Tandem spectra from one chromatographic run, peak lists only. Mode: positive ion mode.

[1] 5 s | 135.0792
93.045=100
94.053=78
135.079=60
85.931=5

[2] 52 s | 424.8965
90.977=100
220.935=92
288.922=51
158.964=2

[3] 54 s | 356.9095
90.977=100
220.935=64
288.921=36
253.836=4

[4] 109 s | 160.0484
113.964=100
131.974=48
129.953=37
147.963=35
134.013=31
90.948=22
116.002=18
135.945=17
136.946=16
128.951=13
125.961=12
146.962=11
153.956=11
154.958=10
107.951=9
97.991=8
88.968=6
91.948=5

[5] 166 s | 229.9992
188.972=100
126.972=93
206.983=78
144.982=50
125.964=34
143.974=14
158.961=8
140.951=8
229.999=5
224.898=4
100.076=3
159.969=3
167.880=3

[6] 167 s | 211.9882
126.971=100
144.982=64
125.964=62
188.972=41
206.982=38
143.975=29
158.961=23
140.951=20
107.951=5
90.948=4
89.060=4
113.964=3
150.064=3
132.014=3
89.940=2

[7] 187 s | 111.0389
79.018=100
88.004=70
88.023=44
97.010=40
83.049=8
83.061=3
94.029=3
106.015=2

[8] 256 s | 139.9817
116.966=100
139.982=56
80.945=14
98.956=5
111.968=3
114.089=2

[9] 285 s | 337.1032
337.104=100
267.882=38
285.894=20
308.873=16
256.938=7
300.890=4
316.907=3
269.850=3
274.924=2
272.885=2
326.886=2
257.109=2
256.911=2
174.970=2
107.997=2
126.905=2
89.066=2

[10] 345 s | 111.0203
88.004=100
97.010=55
79.018=42
88.023=22
106.015=3
83.049=2
98.961=1

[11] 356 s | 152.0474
152.047=100
88.004=14
97.010=8
115.964=4
129.020=3
134.060=2
110.060=2
125.071=1
133.975=1
96.995=1
119.036=1
78.999=1
107.049=1
124.075=1
101.025=1
106.004=1
107.060=1
135.055=1

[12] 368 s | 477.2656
477.263=100
432.205=44
294.170=18
276.160=4
248.978=3
248.164=3
96.995=3
257.932=3
251.785=3
199.971=3
211.244=3
459.255=3
163.112=3
354.145=2
191.026=2

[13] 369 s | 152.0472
152.047=100
88.004=24
97.010=13
115.964=5
124.076=5
110.060=5
111.020=3
88.023=3
129.020=3
133.975=3
138.980=3
125.071=2
134.060=2
96.995=2
100.014=1
109.076=1
135.055=1
84.960=1

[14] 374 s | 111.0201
88.004=100
97.010=54
79.018=31
88.023=17
106.015=2
98.961=1
87.004=1
83.049=1
102.956=1

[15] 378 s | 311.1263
216.055=100
234.065=20
198.044=15
84.960=14
188.059=10
311.126=6
206.070=3
102.970=2
170.049=2
239.071=2

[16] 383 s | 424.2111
216.055=100
311.127=51
234.065=19
198.044=15
84.960=3
140.068=3
188.060=3
148.988=2
160.143=2
218.135=1

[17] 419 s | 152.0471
152.047=100
88.004=34
97.010=16
115.964=11
133.975=5
111.021=5
88.023=4
138.980=4
129.020=4
110.060=4
135.055=4
134.060=3
107.061=1
116.972=1
78.999=1
124.076=1
100.014=1
79.018=1

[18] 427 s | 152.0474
152.047=100
88.004=38
97.010=23
115.964=12
111.020=6
88.023=6
133.975=5
110.060=5
138.980=5
129.020=3
100.014=3
79.018=1
124.075=1
134.060=1
107.049=1
78.999=1
101.026=1
110.071=1

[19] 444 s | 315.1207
149.060=100
105.034=20
133.065=13
95.049=1

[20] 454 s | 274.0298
157.015=100
159.010=92
158.007=72
109.048=68
156.011=65
108.044=54
274.030=42
93.053=31
92.049=23
111.063=8
110.060=6
116.028=4
118.023=4
119.027=2
117.032=2
110.049=2
79.018=1
111.051=1

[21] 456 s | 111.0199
88.004=100
97.010=54
79.018=17
88.023=14
98.961=1
106.015=1

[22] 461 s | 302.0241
302.025=100
263.980=72
185.010=69
187.005=59
240.965=45
186.001=44
137.043=34
184.006=32
149.054=30
121.048=25
136.039=19
120.045=19
148.050=18
237.908=18
116.028=18
258.974=15
139.059=14
94.037=14

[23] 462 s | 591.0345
293.013=100
321.130=59
219.175=18
321.009=12
220.177=4
412.707=4
331.977=3
225.919=3
174.192=3
468.534=3
271.029=3
86.097=3

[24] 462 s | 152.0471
152.047=100
88.004=55
97.010=30
115.964=17
88.023=10
133.975=8
111.020=7
138.980=6
78.999=4
100.014=4
116.972=4
129.021=4
79.018=3
110.060=1
101.025=1
106.014=1
109.019=1
94.934=1

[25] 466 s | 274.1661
274.166=100
232.929=10
194.940=10
176.143=7
250.938=6
212.952=6
256.206=3
172.061=3
209.964=3
221.117=3
84.960=2
160.062=2
158.008=2
156.012=2
159.010=2
176.939=2
204.933=2
157.015=2

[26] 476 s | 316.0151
316.015=100
185.010=89
184.006=60
137.043=27
121.048=23
136.039=21
150.063=20
148.050=19
120.044=18
149.054=16
149.060=13
93.034=13
132.014=13
187.004=11
94.037=10
139.058=10
138.055=8
186.000=7

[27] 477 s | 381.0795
271.031=100
156.011=96
219.174=45
83.061=17
108.044=14
208.065=11
116.028=7
92.049=4
381.079=2
203.143=2
283.031=2
299.027=2
363.264=1
110.060=1

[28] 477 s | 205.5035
162.015=100
193.995=58
203.001=25
128.950=12
176.972=10
163.940=9
171.020=8
146.961=8
203.985=7
185.974=7
181.951=7
107.060=3
184.989=3
153.009=2
184.006=2
101.112=2
159.117=2
88.968=2

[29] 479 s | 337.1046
337.104=100
286.009=17
219.151=5
302.041=5
269.978=4
304.020=1
296.117=1
314.128=1
319.152=1
285.007=1
319.190=1
284.031=1

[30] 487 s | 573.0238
156.011=100
287.017=69
158.007=26
108.044=25
285.020=12
92.049=11
289.016=10
110.060=3
512.680=2
548.855=2
290.693=2
157.013=2
275.307=2
535.014=2
95.062=2
109.978=2
104.084=1

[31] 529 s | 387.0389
307.002=100
219.174=20
268.263=16
169.133=2
293.013=2
151.123=2
127.092=1
123.937=1

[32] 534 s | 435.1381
271.031=100
156.011=59
418.995=11
120.055=9
219.174=7
205.054=7
108.044=6
390.081=6
402.964=5
103.123=5
234.067=4
86.096=2
116.028=2
235.076=2
92.050=2
93.045=2
89.060=1
169.194=1

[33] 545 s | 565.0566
283.031=100
168.011=51
120.044=12
132.056=7
104.049=4
122.060=3
219.070=2
96.044=2
95.049=1
115.020=1

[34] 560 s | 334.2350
334.235=100
302.247=17
317.112=14
247.049=9
260.201=8
150.063=8
278.211=8
316.299=6
149.060=3
316.264=3
229.039=2
93.070=2
164.167=2
262.124=2
316.190=2
272.093=2

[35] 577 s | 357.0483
91.057=100
342.997=26
324.986=14
298.310=5
90.977=4
316.320=4
282.279=4
114.073=4
93.037=2
341.020=2
81.070=2
75.026=1
304.197=1
95.086=1
339.194=1
121.101=1

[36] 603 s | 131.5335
88.004=100
97.010=48
115.964=31
116.972=6
86.097=3
78.999=3
111.020=3
79.018=2
106.015=2
100.014=2
113.964=2
87.004=1

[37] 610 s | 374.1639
307.158=100
351.148=97
369.159=90
313.095=67
295.084=46
239.023=41
291.126=40
257.033=32
325.170=23
321.135=20
333.066=19
351.082=17
339.148=17
309.137=13
106.050=12
268.039=12
356.333=11
293.106=10

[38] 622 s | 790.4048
331.130=100
387.193=99
175.015=18
275.068=9
231.078=5
83.049=5
101.060=3
404.281=2
227.048=2

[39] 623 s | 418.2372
331.130=100
387.193=52
201.112=50
175.016=30
129.055=27
111.044=20
147.065=16
401.217=14
183.102=13
101.060=12
275.068=10
219.174=10
83.049=8
231.078=7
329.159=6
119.085=5
255.159=3
120.089=3

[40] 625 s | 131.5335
88.004=100
97.010=48
115.964=31
116.972=7
111.020=3
86.097=3
78.999=2
100.014=2
79.018=2
106.015=2
87.004=1
113.964=1

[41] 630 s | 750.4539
336.251=100
437.194=36
208.131=15

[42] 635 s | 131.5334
88.004=100
97.010=52
115.964=32
116.972=7
111.020=4
86.096=3
78.999=2
106.015=2
87.004=2
100.014=1
113.964=1

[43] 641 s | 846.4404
119.086=100
135.080=28
415.211=14
281.138=6
107.086=5
133.065=2
147.066=2
129.055=2
91.054=2
111.044=2
565.431=1

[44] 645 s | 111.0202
88.004=100
97.010=56
106.015=2
87.004=2
79.018=2
78.999=2
98.961=1

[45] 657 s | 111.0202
88.004=100
97.010=55
87.004=3
106.015=3
79.018=2
78.999=2
102.956=1

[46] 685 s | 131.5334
88.004=100
97.010=54
115.964=33
116.972=8
111.020=4
86.097=3
78.999=3
106.015=2
87.004=2
100.014=2
113.964=1

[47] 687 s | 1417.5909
281.099=100
195.063=80
367.136=54
453.175=26
539.207=8
625.244=7
711.293=6
213.074=5
1013.552=4
642.893=4
203.094=4
275.119=4
458.063=3
148.973=3
300.798=3
109.047=3

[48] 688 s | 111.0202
88.004=100
97.010=58
106.015=3
87.004=3
78.999=1
111.020=1
98.961=1
102.956=1

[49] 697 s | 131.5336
88.004=100
97.010=52
115.964=30
116.972=7
86.097=4
111.020=3
78.999=3
106.015=3
87.004=2
100.014=2
113.964=1
86.060=1

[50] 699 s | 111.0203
88.004=100
97.010=58
87.004=2
106.015=2
78.999=2
100.011=1
98.961=1

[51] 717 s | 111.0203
88.004=100
97.010=57
106.015=3
87.004=2
78.999=2
98.961=2

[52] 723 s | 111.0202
88.004=100
97.010=55
106.015=3
87.004=3
78.999=1
83.060=1
102.956=1

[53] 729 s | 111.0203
88.004=100
97.010=57
106.015=3
87.004=2
98.962=1

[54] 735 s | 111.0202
88.004=100
97.010=53
106.015=3
87.004=2
78.999=2

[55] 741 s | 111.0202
88.004=100
97.010=58
87.004=3
106.015=3
83.061=2
78.999=1

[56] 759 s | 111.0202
88.004=100
97.010=57
106.015=2
87.004=2
78.999=1
100.011=1
102.956=1

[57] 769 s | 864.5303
581.243=100
637.306=68
525.181=42
337.024=34
228.232=33
393.087=16
469.118=12
147.117=8
83.049=5
239.046=3
413.055=2
228.211=2

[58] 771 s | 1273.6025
581.244=100
637.306=76
525.180=44
337.023=38
393.086=19
469.118=12
147.117=8
83.049=8
239.046=6
413.055=3
227.047=2
295.109=2
159.080=2
175.015=2

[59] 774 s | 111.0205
88.004=100
97.010=69
106.015=1
78.999=1
98.961=1
87.005=1

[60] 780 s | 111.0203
88.004=100
97.010=59
83.061=2
78.999=2
87.004=1
106.015=1

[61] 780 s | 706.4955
495.266=100
607.392=54
551.329=53
439.204=51
663.455=32
383.141=27
327.078=12

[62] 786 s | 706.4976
495.266=100
607.392=56
439.203=54
551.329=50
663.455=35
383.141=28
327.079=13

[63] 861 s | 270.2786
270.279=100
225.160=50
168.102=5
207.149=5
102.092=4
116.107=1
120.079=1
118.869=1
138.090=1

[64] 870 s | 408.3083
81.019=100
250.178=93
94.026=50
221.175=33
266.172=30
150.089=20
178.121=18
248.162=13
206.151=12
192.136=8
164.105=8
108.042=7
122.057=7
406.292=6
136.073=5
236.162=5
304.742=4
173.854=4

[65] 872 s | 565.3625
565.364=100
323.101=66
341.112=52
453.237=42
282.279=26
310.311=7
485.726=6
100.091=6
453.294=6
281.295=5
206.066=5
88.930=4

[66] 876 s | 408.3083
250.177=100
81.019=95
94.026=38
266.172=34
221.175=32
164.105=16
150.089=15
178.120=14
136.073=13
236.160=10
206.152=8
122.057=6
108.041=5
192.134=5
248.160=4
143.820=4
111.930=3
90.065=3

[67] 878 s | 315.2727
315.271=100
83.086=11
149.060=11
97.101=8
85.101=6
274.075=5
201.013=5
114.842=5
177.162=5
103.003=5

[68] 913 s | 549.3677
549.366=100
325.117=99
437.241=42
79.938=5

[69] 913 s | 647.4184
647.420=100
535.297=51
591.359=43
479.237=32
423.171=25
367.109=17
134.144=5
309.100=5

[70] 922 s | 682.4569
647.422=100
591.362=76
479.233=41
535.296=36
497.245=9
423.171=9
609.372=9
586.114=7
553.308=7
548.618=7
131.006=7
404.402=7
655.263=6
142.924=6
175.190=6
87.944=6
108.055=5
311.116=5

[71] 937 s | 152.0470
152.047=100
88.004=72
97.010=44
88.023=28
115.964=22
111.020=13
133.975=12
138.980=10
129.020=9
79.018=7
97.028=7
100.014=7
101.025=5
78.999=5
110.071=4
110.060=2
128.020=2
100.024=1

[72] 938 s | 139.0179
97.991=100
116.002=74
113.964=53
111.044=24
131.974=22
134.012=11
116.972=9
129.953=6
128.951=6
97.065=6
83.049=6
95.049=5
93.070=5
121.040=4
90.948=4
121.065=4
92.986=4
84.960=3

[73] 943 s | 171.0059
150.014=100
122.019=61
132.004=21
99.003=10
149.941=6
149.979=3
148.977=3
90.903=3
131.930=3
97.008=2
104.009=2
131.969=1
80.993=1
130.967=1

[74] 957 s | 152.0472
152.047=100
88.004=50
97.010=30
88.023=20
115.964=17
133.975=9
129.020=8
138.980=6
79.018=5
111.020=5
101.025=5
110.060=4
128.020=2
78.999=2
100.014=2
107.061=1
92.950=1
134.060=1

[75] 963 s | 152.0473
152.047=100
88.004=27
97.010=19
88.023=7
129.020=6
115.964=5
133.974=5
138.980=3
110.060=2
101.025=2
78.999=2
92.949=1
84.960=1
116.972=1
113.964=1
100.014=1
139.983=1
111.020=1
